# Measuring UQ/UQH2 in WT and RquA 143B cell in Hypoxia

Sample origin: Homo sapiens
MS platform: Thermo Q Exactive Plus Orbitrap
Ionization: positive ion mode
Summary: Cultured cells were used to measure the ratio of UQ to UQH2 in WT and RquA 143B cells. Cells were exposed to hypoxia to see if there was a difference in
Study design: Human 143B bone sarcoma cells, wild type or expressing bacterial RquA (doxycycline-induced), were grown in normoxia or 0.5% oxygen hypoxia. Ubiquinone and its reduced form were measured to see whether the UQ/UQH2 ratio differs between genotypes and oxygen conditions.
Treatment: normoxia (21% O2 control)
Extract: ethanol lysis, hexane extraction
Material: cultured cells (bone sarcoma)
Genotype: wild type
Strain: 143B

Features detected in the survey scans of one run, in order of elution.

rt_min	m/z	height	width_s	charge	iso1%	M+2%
1.12	823.471	4.0e4	2	-	-	-
1.13	702.539	1.0e5	4	-	-	-
1.13	788.025	8.4e4	2	-	-	-
1.13	822.608	5.2e4	6	-	-	-
1.13	830.565	5.1e4	1	-	-	-
1.13	664.458	5.0e4	1	-	-	-
1.13	805.558	5.0e4	4	-	-	-
1.13	802.556	5.2e4	3	-	-	-
1.13	888.556	4.9e4	3	-	-	-
1.13	863.521	4.5e4	1	-	-	-
1.14	886.519	5.9e4	3	-	-	-
1.14	801.549	4.1e4	6	-	-	-
1.14	799.665	1.1e5	27	-	-	-
1.14	759.046	5.3e4	5	-	-	-
1.15	760.957	7.8e4	1	-	-	-
1.15	804.564	7.4e4	4	-	-	-
1.15	886.527	4.9e4	1	-	-	-
1.15	857.583	5.7e4	20	-	-	-
1.16	862.515	5.0e4	2	-	-	-
1.16	658.511	9.2e4	3	1	38	-
1.16	830.580	7.8e4	1	-	-	-
1.16	734.843	7.5e4	9	-	-	-
1.16	729.548	4.4e4	6	-	-	-
1.16	800.692	5.4e4	1	-	-	-
1.16	802.560	4.8e4	1	-	-	-
1.17	786.368	5.3e4	4	-	-	-
1.17	641.367	1.4e5	1	-	-	-
1.17	620.436	6.1e4	1	-	-	-
1.17	647.456	1.2e5	1	1	62	-
1.17	665.452	5.7e4	1	-	-	-
1.17	605.547	6.1e4	3	-	-	-
1.17	768.322	4.5e4	5	-	-	-
1.18	868.475	6.7e4	2	-	-	-
1.18	765.569	6.7e4	1	-	-	-
1.18	804.557	8.5e4	2	-	-	-
1.18	869.491	5.2e4	7	-	-	-
1.19	662.514	8.8e4	38	-	-	-
1.19	850.492	6.8e4	8	-	-	-
1.19	615.626	4.3e4	6	-	-	-
1.19	838.641	8.9e4	3	-	-	-
1.19	788.030	1.1e5	3	-	-	-
1.19	614.622	9.9e4	6	-	-	-
1.19	612.607	9.5e4	5	1	40	-
1.19	774.550	1.1e5	4	-	-	-
1.20	761.302	1.6e5	121	-	-	-
1.20	614.485	1.4e5	3	-	-	-
1.20	760.957	8.4e4	1	-	-	-
1.20	765.567	6.0e4	2	-	-	-
1.20	781.045	4.1e4	10	-	-	-
1.20	801.550	4.9e4	6	-	-	-
1.20	786.368	5.6e4	1	-	-	-
1.20	876.531	5.4e4	1	-	-	-
1.20	797.589	5.6e4	2	-	-	-
1.20	830.559	5.5e4	2	-	-	-
1.21	775.548	7.1e4	12	2	67	-
1.21	784.041	6.3e4	6	-	-	-
1.21	611.600	4.4e4	2	-	-	-
1.21	816.566	6.1e4	4	-	-	-
1.21	800.673	5.7e4	14	-	-	-
1.21	828.546	4.7e4	2	-	-	-
1.21	788.029	1.1e5	1	-	-	-
1.21	780.049	9.2e4	5	-	-	-
1.21	850.491	5.8e4	3	-	-	-
1.21	615.487	4.3e4	3	-	-	-
1.21	741.534	1.0e5	16	-	-	-
1.21	774.551	9.1e4	1	-	-	-
1.21	760.957	8.2e4	1	-	-	-
1.21	886.525	7.2e4	15	-	-	-
1.22	876.546	5.0e4	7	-	-	-
1.22	749.558	4.7e4	1	-	-	-
1.22	685.435	6.4e4	7	-	-	-
1.22	702.419	5.1e4	6	-	-	-
1.22	862.502	6.8e4	4	-	-	-
1.22	760.052	6.6e4	9	-	-	-
1.22	850.548	5.6e4	2	-	-	-
1.22	805.568	4.1e4	2	-	-	-
1.23	760.136	4.6e4	1	-	-	-
1.23	610.592	6.4e4	1	-	-	-
1.23	845.530	5.8e4	10	-	-	-
1.23	788.033	1.1e5	2	-	-	-
1.23	765.565	6.9e4	1	-	-	-
1.23	789.046	4.7e4	8	-	-	-
1.23	880.595	4.5e4	3	-	-	-
1.23	822.468	4.1e4	4	-	-	-
1.23	786.368	6.5e4	3	-	-	-
1.23	605.549	5.2e4	1	-	-	-
1.23	918.539	4.4e4	2	-	-	-
1.23	828.545	4.3e4	2	-	-	-
1.24	863.517	5.2e4	6	-	-	-
1.24	774.546	8.5e4	1	-	-	-
1.24	767.044	6.1e4	5	-	-	-
1.24	802.554	5.2e4	1	-	-	-
1.24	822.610	5.4e4	5	-	-	-
1.24	792.035	5.1e4	3	-	-	-
1.25	862.511	5.8e4	3	-	-	-
1.25	788.045	8.2e4	3	-	-	-
1.25	680.488	1.4e5	7	1	42	-
1.25	647.458	1.2e5	1	1	40	-
1.25	775.548	6.7e4	5	-	-	-
1.26	888.552	4.4e4	2	-	-	-
1.26	830.562	5.0e4	5	-	-	-
1.26	838.639	8.4e4	6	-	-	-
1.27	765.564	6.3e4	1	-	-	-
1.27	793.044	4.6e4	1	-	-	-
1.27	856.594	8.1e4	4	-	-	-
1.27	838.622	5.0e4	1	-	-	-
1.27	722.560	4.9e4	13	-	-	-
1.27	802.557	5.1e4	1	-	-	-
1.27	800.542	5.8e4	3	-	-	-
1.27	749.552	5.0e4	4	-	-	-
1.28	760.957	8.0e4	4	-	-	-
1.28	765.549	7.1e4	1	-	-	-
1.28	629.538	6.7e4	1	-	-	-
1.28	828.556	4.9e4	1	-	-	-
1.29	845.536	6.1e4	2	-	-	-
1.29	605.541	9.1e4	48	-	-	-
1.29	741.536	8.4e4	6	-	-	-
1.29	800.551	5.8e4	1	1	61	-
1.29	786.485	1.1e5	8	-	-	-
1.29	822.608	5.3e4	3	-	-	-
1.29	793.060	4.4e4	2	-	-	-
1.29	635.542	4.3e4	15	-	-	-
1.30	856.585	6.8e4	1	-	-	-
1.30	786.368	6.7e4	1	-	-	-
1.30	759.048	4.8e4	9	-	-	-
1.30	760.053	5.3e4	5	-	-	-
1.31	797.594	7.1e4	8	-	-	-
1.31	887.551	6.9e4	2	-	-	-
1.31	601.520	1.1e5	0	-	-	-
1.31	612.609	8.3e4	1	-	-	-
1.31	647.457	8.1e4	1	1	47	-
1.31	606.552	4.3e4	4	-	-	-
1.31	680.499	6.6e4	8	-	-	-
1.31	868.486	4.5e4	4	-	-	-
1.31	729.546	4.2e4	6	-	-	-
1.31	800.540	5.9e4	2	-	-	-
1.32	798.603	1.7e5	1	-	-	-
1.32	862.514	4.4e4	6	-	-	-
1.33	761.820	7.6e4	1	-	-	-
1.33	760.957	8.7e4	3	-	-	-
1.33	734.843	7.3e4	9	-	-	-
1.33	802.557	5.3e4	4	-	-	-
1.34	664.538	4.9e4	2	-	-	-
1.34	788.024	7.5e4	1	-	-	-
1.35	765.565	7.1e4	4	-	-	-
1.35	786.485	1.1e5	3	-	-	-
1.35	774.557	8.8e4	4	-	-	-
1.35	856.590	7.0e4	5	-	-	-
1.35	734.353	7.8e4	24	-	-	-
1.35	888.557	4.5e4	3	-	-	-
1.35	705.582	1.7e5	4	-	-	-
1.35	775.544	6.3e4	2	-	-	-
1.36	801.052	5.3e4	15	-	-	-
1.36	852.492	4.8e4	1	-	-	-
1.36	755.556	7.4e4	11	-	-	-
1.36	887.556	7.2e4	15	-	-	-
1.36	814.540	5.1e4	9	-	-	-
1.36	760.136	4.7e4	1	-	-	-
1.36	850.495	4.6e4	1	-	-	-
1.36	749.553	4.1e4	5	-	-	-
1.36	804.562	6.1e4	8	1	60	-
1.36	816.566	6.4e4	11	-	-	-
1.37	828.539	5.4e4	2	-	-	-
1.38	800.536	6.4e4	1	-	-	-
1.38	822.621	5.2e4	1	-	-	-
1.39	788.045	7.4e4	17	-	-	-
1.39	798.603	1.7e5	1	-	-	-
1.39	741.544	7.5e4	1	-	-	-
1.39	838.638	6.9e4	5	-	-	-
1.39	702.543	4.5e4	5	-	-	-
1.40	828.534	4.3e4	1	-	-	-
1.40	760.957	7.8e4	1	-	-	-
1.40	828.547	5.3e4	1	1	57	-
1.41	862.503	5.0e4	1	-	-	-
1.41	800.687	5.1e4	1	-	-	-
1.41	793.057	4.4e4	5	-	-	-
1.41	805.551	4.2e4	2	-	-	-
1.42	689.537	4.1e4	20	-	-	-
1.42	761.819	7.0e4	1	-	-	-
1.42	828.540	4.8e4	1	-	-	-
1.42	862.514	4.7e4	5	-	-	-
1.42	734.787	4.5e4	1	-	-	-
1.42	760.137	4.0e4	1	-	-	-
1.43	760.957	8.6e4	6	-	-	-
1.43	802.559	6.2e4	2	-	-	-
1.43	722.558	4.1e4	5	-	-	-
1.44	734.842	6.5e4	6	-	-	-
1.44	798.578	1.6e5	8	-	-	-
1.44	800.550	5.5e4	5	-	-	-
1.45	822.613	6.5e4	2	-	-	-
1.45	828.536	4.9e4	1	-	-	-
1.45	856.584	5.2e4	1	-	-	-
1.45	741.529	7.0e4	2	-	-	-
1.46	647.457	5.5e4	1	-	-	-
1.46	664.448	7.0e4	8	-	-	-
1.46	743.574	6.2e4	2	-	-	-
1.46	838.618	4.6e4	2	-	-	-
1.46	614.621	5.3e4	1	-	-	-
1.46	828.549	5.0e4	1	-	-	-
1.47	662.512	7.0e4	22	-	-	-
1.47	845.530	5.1e4	13	-	-	-
1.47	822.612	5.3e4	1	-	-	-
1.47	700.524	4.5e4	9	1	39	-
1.47	755.563	6.1e4	1	-	-	-
1.47	800.674	4.5e4	4	-	-	-
1.48	787.492	4.6e4	1	-	-	-
1.48	800.538	6.9e4	1	-	-	-
1.49	797.585	7.4e4	1	-	-	-
1.49	800.679	5.4e4	1	-	-	-
1.49	774.551	8.4e4	1	-	-	-
1.50	863.515	4.2e4	10	-	-	-
1.50	728.548	9.1e4	2	-	-	-
1.50	887.549	6.4e4	2	-	-	-
1.50	856.596	5.9e4	2	-	-	-
1.50	685.434	4.4e4	1	-	-	-
1.50	738.553	6.9e4	2	-	-	-
1.50	838.619	5.1e4	1	-	-	-
1.51	774.542	8.1e4	5	-	-	-
1.51	738.550	6.8e4	2	-	-	-
1.51	793.060	4.5e4	13	-	-	-
1.52	664.528	9.1e4	1	-	-	-
1.52	802.556	4.9e4	2	-	-	-
1.52	822.610	4.6e4	3	-	-	-
1.52	802.578	4.3e4	1	-	-	-
1.52	838.638	6.3e4	2	-	-	-
1.53	729.551	4.6e4	6	-	-	-
1.53	765.558	5.4e4	2	-	-	-
1.53	749.564	4.7e4	3	-	-	-
1.53	856.591	5.7e4	1	-	-	-
1.54	734.842	6.0e4	3	-	-	-
1.54	772.063	6.1e4	16	-	-	-
1.54	828.546	5.0e4	8	-	-	-
1.54	728.545	9.9e4	2	-	-	-
1.54	886.527	6.6e4	10	-	-	-
1.54	800.673	5.9e4	4	-	-	-
1.54	760.137	4.2e4	1	-	-	-
1.54	802.557	4.7e4	2	-	-	-
1.55	844.533	8.3e4	8	1	54	-
1.55	800.547	6.9e4	9	-	-	-
1.55	761.820	6.4e4	3	-	-	-
1.55	765.569	5.6e4	2	-	-	-
1.55	862.512	4.5e4	4	-	-	-
1.55	743.577	7.1e4	1	-	-	-
1.55	797.598	6.4e4	1	-	-	-
1.55	822.624	6.0e4	1	-	-	-
1.55	614.621	4.3e4	1	-	-	-
1.55	863.511	4.1e4	4	-	-	-
1.55	760.956	7.6e4	1	-	-	-
1.56	838.638	6.0e4	3	-	-	-
1.56	856.583	5.5e4	21	-	-	-
1.56	845.542	4.8e4	1	-	-	-
1.57	830.565	4.2e4	3	-	-	-
1.57	728.545	9.6e4	3	-	-	-
1.57	775.540	5.5e4	2	-	-	-
1.59	740.539	1.5e5	2	-	-	-
1.59	800.538	6.6e4	1	-	-	-
1.59	822.608	4.6e4	2	-	-	-
1.59	761.820	5.3e4	1	-	-	-
1.59	800.673	4.3e4	2	-	-	-
1.59	759.047	4.2e4	5	-	-	-
1.60	888.562	4.1e4	11	-	-	-
1.60	775.550	5.9e4	27	-	-	-
1.60	743.573	6.7e4	9	-	-	-
1.61	765.566	5.5e4	4	-	-	-
1.61	774.546	7.6e4	5	-	-	-
1.61	717.567	7.3e4	23	-	-	-
1.61	802.557	5.1e4	2	-	-	-
1.62	700.523	4.2e4	9	-	-	-
1.62	761.214	7.5e4	43	1	26	-
1.62	729.547	4.1e4	13	-	-	-
1.62	887.556	7.0e4	7	-	-	-
1.62	774.537	7.4e4	2	-	-	-
1.63	787.490	6.5e4	3	-	-	-
1.63	734.843	6.2e4	3	-	-	-
1.63	838.616	5.3e4	2	-	-	-
1.63	787.303	4.6e4	3	-	-	-
1.64	790.544	1.5e5	1	-	-	-
1.64	800.673	4.5e4	9	-	-	-
1.64	741.540	7.8e4	2	-	-	-
1.64	800.534	5.2e4	1	-	-	-
1.65	760.216	1.2e5	136	-	-	-
1.65	804.562	5.5e4	2	-	-	-
1.65	887.552	5.3e4	1	-	-	-
1.66	722.559	4.5e4	11	-	-	-
1.66	790.522	1.4e5	1	-	-	-
1.66	734.843	5.9e4	5	-	-	-
1.67	798.573	1.5e5	2	-	-	-
1.67	790.546	1.5e5	1	-	-	-
1.68	702.543	6.7e4	8	-	-	-
1.68	787.302	4.5e4	2	-	-	-
1.68	705.535	1.5e5	2	-	-	-
1.68	797.583	7.5e4	2	-	-	-
1.68	822.611	6.3e4	7	-	-	-
1.69	886.532	4.4e4	7	-	-	-
1.69	760.957	8.4e4	9	-	-	-
1.69	824.565	6.2e4	1	-	-	-
1.69	804.567	5.3e4	0	-	-	-
1.69	705.526	1.2e5	1	-	-	-
1.70	761.820	6.2e4	2	-	-	-
1.71	791.537	9.5e4	21	-	-	-
1.71	790.547	1.4e5	3	-	-	-
1.71	787.303	4.4e4	1	-	-	-
1.71	888.564	4.2e4	3	-	-	-
1.71	787.490	7.9e4	11	-	-	-
1.72	802.559	4.4e4	0	-	-	-
1.72	798.572	1.5e5	1	-	-	-
1.72	744.341	4.6e4	2	-	-	-
1.72	787.372	4.2e4	1	-	-	-
1.73	728.547	9.7e4	12	-	-	-
1.73	797.588	8.1e4	18	-	-	-
1.73	800.551	5.6e4	7	1	45	-
1.73	844.532	4.9e4	4	-	-	-
1.73	738.556	5.9e4	9	-	-	-
1.73	760.136	4.1e4	2	-	-	-
1.74	838.636	6.9e4	9	-	-	-
1.74	761.820	6.6e4	2	-	-	-
1.74	828.551	4.9e4	8	-	-	-
1.74	798.575	1.7e5	1	-	-	-
1.74	749.567	4.1e4	1	-	-	-
1.75	614.622	5.1e4	2	-	-	-
1.75	701.409	4.9e4	2	-	-	-
1.75	790.523	1.4e5	1	-	-	-
1.76	611.539	4.1e4	6	-	-	-
1.76	743.570	6.1e4	10	-	-	-
1.76	822.618	5.3e4	2	-	-	-
1.76	685.205	4.1e4	9	-	-	-
1.77	798.553	1.6e5	2	-	-	-
1.77	798.572	1.5e5	2	-	-	-
1.77	741.537	8.3e4	20	-	-	-
1.77	862.635	5.6e4	10	-	-	-
1.77	734.843	5.3e4	3	-	-	-
1.77	887.559	6.6e4	12	-	-	-
1.77	734.353	6.1e4	3	-	-	-
1.77	647.454	4.5e4	1	-	-	-
1.78	654.555	5.4e4	16	-	-	-
1.78	838.620	4.3e4	1	-	-	-
1.78	800.552	4.7e4	4	-	-	-
1.79	816.559	8.3e4	40	-	-	-
1.79	828.551	5.6e4	5	1	62	-
1.79	705.537	1.3e5	4	-	-	-
1.79	653.549	1.0e5	44	-	-	-
1.79	862.641	5.3e4	1	-	-	-
1.80	741.548	6.5e4	1	-	-	-
1.80	906.607	4.5e4	14	-	-	-
1.80	802.568	4.5e4	7	-	-	-
1.80	787.372	4.1e4	8	-	-	-
1.81	729.547	4.2e4	4	-	-	-
1.81	758.223	4.1e4	21	-	-	-
1.81	848.576	6.4e4	2	1	59	-
1.82	822.557	1.4e5	1	-	-	-
1.82	824.548	8.3e4	2	-	-	-
1.82	877.566	4.1e4	2	-	-	-
1.82	734.354	5.2e4	1	-	-	-
1.82	838.621	4.4e4	2	-	-	-
1.82	830.550	4.3e4	1	-	-	-
1.82	749.566	4.1e4	6	-	-	-
1.82	876.567	7.9e4	2	-	-	-
1.82	765.569	5.9e4	6	-	-	-
1.82	886.536	4.1e4	2	-	-	-
1.83	734.844	4.8e4	1	-	-	-
1.84	822.591	5.4e4	1	-	-	-
1.84	774.546	7.9e4	1	-	-	-
1.84	738.566	5.1e4	1	-	-	-
1.85	989.823	8.3e4	2	1	59	-
1.85	798.576	1.5e5	3	-	-	-
1.85	850.548	4.6e4	3	-	-	-
1.86	734.843	5.9e4	4	-	-	-
1.86	760.957	7.7e4	3	-	-	-
1.86	887.542	6.3e4	1	-	-	-
1.86	822.597	5.0e4	1	-	-	-
1.86	741.538	7.2e4	5	-	-	-
1.87	802.559	5.0e4	4	-	-	-
1.87	862.514	5.0e4	1	-	-	-
1.87	876.552	4.7e4	3	-	-	-
1.87	822.612	4.8e4	2	-	-	-
1.88	824.584	4.5e4	2	-	-	-
1.88	798.577	1.5e5	2	-	-	-
1.89	755.561	7.7e4	26	-	-	-
1.89	761.819	5.8e4	1	-	-	-
1.89	775.546	5.6e4	1	-	-	-
1.89	783.063	4.5e4	2	-	-	-
1.89	862.494	5.6e4	1	-	-	-
1.90	790.529	1.1e5	2	-	-	-
1.90	801.051	6.7e4	9	-	-	-
1.90	856.580	4.2e4	3	-	-	-
1.90	887.549	7.2e4	15	-	-	-
1.90	838.637	7.3e4	6	-	-	-
1.90	862.514	4.8e4	1	-	-	-
1.90	864.527	4.4e4	1	-	-	-
1.90	760.135	4.2e4	2	-	-	-
1.91	789.048	5.6e4	5	-	-	-
1.91	830.564	4.5e4	4	-	-	-
1.91	743.569	5.6e4	13	-	-	-
1.91	797.588	9.1e4	10	-	-	-
1.91	838.619	4.8e4	3	-	-	-
1.91	863.518	4.6e4	3	-	-	-
1.92	765.563	6.0e4	5	-	-	-
1.92	775.540	7.8e4	3	-	-	-
1.92	764.579	1.6e5	2	-	-	-
1.92	734.844	5.6e4	3	-	-	-
